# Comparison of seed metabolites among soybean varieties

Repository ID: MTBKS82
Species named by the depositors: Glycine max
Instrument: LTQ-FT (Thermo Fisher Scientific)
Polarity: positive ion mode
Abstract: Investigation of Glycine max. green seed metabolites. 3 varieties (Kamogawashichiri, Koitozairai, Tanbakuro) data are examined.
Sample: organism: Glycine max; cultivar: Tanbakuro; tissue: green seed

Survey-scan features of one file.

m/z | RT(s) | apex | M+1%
598.217 | 1125 | 2.4e3 | -
292.078 | 1125 | 1.1e3 | -
1494.725 | 1127 | 1.7e3 | -
291.098 | 1127 | 1.4e3 | -
377.041 | 1129 | 1.0e3 | -
549.160 | 1137 | 2.5e3 | -
538.156 | 1139 | 4.4e3 | -
503.119 | 1139 | 4.1e3 | -
378.016 | 1139 | 1.5e3 | -
1123.772 | 1139 | 7.9e2 | -
1053.699 | 1142 | 2.2e3 | -
376.019 | 1142 | 1.4e3 | -
1101.820 | 1142 | 9.3e2 | -
626.280 | 1145 | 1.3e3 | -
810.349 | 1145 | 1.2e3 | 80
867.215 | 1145 | 1.2e3 | -
609.242 | 1145 | 9.3e2 | -
1362.529 | 1147 | 4.2e3 | -
1361.527 | 1147 | 3.9e3 | 194
1361.362 | 1147 | 3.0e3 | 233
810.873 | 1147 | 2.0e3 | -
381.036 | 1147 | 1.4e3 | -
1362.144 | 1147 | 1.3e3 | -
188.017 | 1147 | 1.0e3 | -
1102.537 | 1147 | 8.5e2 | -
378.051 | 1147 | 8.2e2 | -
405.176 | 1150 | 4.2e3 | -
422.202 | 1150 | 4.0e3 | -
391.286 | 1150 | 2.2e3 | -
387.166 | 1150 | 1.5e3 | -
235.176 | 1150 | 1.4e3 | -
1104.708 | 1150 | 1.4e3 | -
1102.749 | 1150 | 1.4e3 | -
1102.621 | 1150 | 1.2e3 | -
1361.809 | 1152 | 1.6e3 | -
1141.659 | 1152 | 1.5e3 | -
624.233 | 1152 | 1.3e3 | -
810.461 | 1155 | 1.7e3 | 58
811.376 | 1155 | 1.2e3 | -
625.263 | 1155 | 1.0e3 | -
405.448 | 1155 | 9.2e2 | -
1362.700 | 1157 | 2.5e3 | -
249.206 | 1157 | 1.5e3 | -
1392.722 | 1163 | 2.7e3 | -
1392.379 | 1163 | 2.5e3 | 114
1101.784 | 1163 | 1.9e3 | -
810.393 | 1163 | 1.4e3 | -
1140.706 | 1163 | 1.1e3 | -
811.444 | 1163 | 1.1e3 | -
610.300 | 1163 | 1.0e3 | -
1120.696 | 1163 | 1.0e3 | -
376.053 | 1163 | 8.0e2 | -
492.191 | 1165 | 3.2e3 | -
475.191 | 1165 | 2.7e3 | -
475.165 | 1165 | 1.9e3 | -
810.326 | 1165 | 1.1e3 | -
326.181 | 1168 | 3.9e3 | -
1120.732 | 1168 | 2.6e3 | -
492.217 | 1168 | 2.3e3 | -
1123.703 | 1168 | 1.8e3 | -
378.016 | 1168 | 1.6e3 | -
1123.732 | 1168 | 8.4e2 | -
422.202 | 1171 | 4.4e3 | -
811.920 | 1171 | 2.4e3 | -
376.019 | 1171 | 1.8e3 | -
1139.745 | 1171 | 8.5e2 | -
492.244 | 1173 | 3.9e3 | -
510.218 | 1173 | 3.7e3 | -
236.183 | 1173 | 1.6e3 | -
474.206 | 1173 | 1.2e3 | -
198.185 | 1173 | 1.1e3 | -
417.106 | 1176 | 3.9e3 | -
417.094 | 1176 | 2.7e3 | -
1101.533 | 1176 | 1.5e3 | -
1139.702 | 1176 | 1.0e3 | -
1124.712 | 1176 | 8.2e2 | -
523.145 | 1178 | 5.2e3 | -
473.202 | 1178 | 2.3e3 | -
266.233 | 1178 | 1.1e3 | -
1118.813 | 1183 | 2.0e3 | -
597.145 | 1186 | 4.2e3 | 48
810.394 | 1186 | 1.6e3 | -
609.242 | 1186 | 1.1e3 | -
378.016 | 1188 | 1.5e3 | -
1120.695 | 1188 | 7.9e2 | -
447.101 | 1191 | 1.7e3 | -
541.282 | 1191 | 1.1e3 | -
377.044 | 1191 | 8.7e2 | -
470.357 | 1191 | 7.9e2 | -
867.212 | 1193 | 4.4e3 | 52
810.942 | 1196 | 2.0e3 | -
434.196 | 1196 | 1.0e3 | -
567.136 | 1199 | 3.9e3 | 47
810.897 | 1199 | 1.5e3 | -
625.292 | 1199 | 9.0e2 | -
540.613 | 1201 | 2.3e3 | -
405.197 | 1201 | 1.0e3 | -
252.087 | 1204 | 3.8e3 | -
378.016 | 1204 | 2.2e3 | -
609.267 | 1204 | 1.6e3 | -
